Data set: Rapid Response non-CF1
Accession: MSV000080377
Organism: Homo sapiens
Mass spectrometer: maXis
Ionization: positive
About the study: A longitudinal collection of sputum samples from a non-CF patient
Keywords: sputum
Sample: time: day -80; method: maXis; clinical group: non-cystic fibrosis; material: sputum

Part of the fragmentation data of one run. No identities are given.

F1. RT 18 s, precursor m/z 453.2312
96.9236;1
112.9001;6
114.8950;2
122.9303;1
150.9815;2
164.9338;2
203.0596;1
227.0605;1
244.8787;2
267.0618;2
272.8579;1
285.0287;1
367.1264;3
453.2309;100

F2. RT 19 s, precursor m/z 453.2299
93.0550;3
104.9979;3
112.8984;9
114.8967;3
180.9118;5
212.8620;3
238.8685;3
251.1263;3
270.0958;3
304.8465;4
306.2434;3
322.8584;3
393.2143;3
453.2295;100

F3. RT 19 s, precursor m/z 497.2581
112.8992;4
135.0120;5
158.9264;4
164.9335;5
185.0467;5
196.8852;10
203.0606;16
242.0645;4
245.1361;4
266.8841;5
365.1208;41
366.1171;5
381.0951;6
497.2570;100

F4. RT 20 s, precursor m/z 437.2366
80.9463;4
96.9184;5
98.9174;3
124.9408;2
164.9295;10
180.8975;3
196.8706;4
203.0538;7
244.8923;2
246.8685;2
254.1203;2
264.0938;2
365.1048;11
437.2357;100

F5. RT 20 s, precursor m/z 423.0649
142.9506;7
185.0425;20
186.0483;6
196.8793;4
203.0519;61
204.0525;4
244.0741;5
245.0612;6
267.0441;5
365.1055;100
366.1105;11
367.1114;7

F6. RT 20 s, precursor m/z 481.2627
114.8888;5
142.9471;12
180.9004;8
185.0380;15
203.0528;21
218.8581;5
365.1061;100
365.1579;6
366.1109;8
481.2630;85

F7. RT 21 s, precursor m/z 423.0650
118.1021;5
129.0966;5
142.9480;5
161.0306;5
185.0422;18
203.0526;52
208.8069;5
244.0763;5
245.0612;20
267.0461;8
317.1234;5
326.1069;5
365.1054;100
366.1040;24

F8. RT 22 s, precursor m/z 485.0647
118.0844;4
142.9464;58
145.0488;6
185.0423;11
185.9557;4
203.0533;29
204.0572;5
365.1053;100
366.1121;15
483.2715;4

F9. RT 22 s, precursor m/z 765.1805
203.0523;5
365.1058;100
366.1096;17
367.1101;4
381.0808;4
423.0647;34
424.0672;4
425.0621;10

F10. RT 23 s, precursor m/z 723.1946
203.0508;5
365.1044;30
381.0785;100
382.0820;17
383.0784;12

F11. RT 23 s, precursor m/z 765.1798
203.0511;5
365.1043;100
366.1081;17
423.0625;22
424.0665;7
425.0604;10
527.1447;5

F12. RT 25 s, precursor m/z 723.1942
365.1057;11
366.1072;6
381.0796;100
382.0824;24
383.0794;16
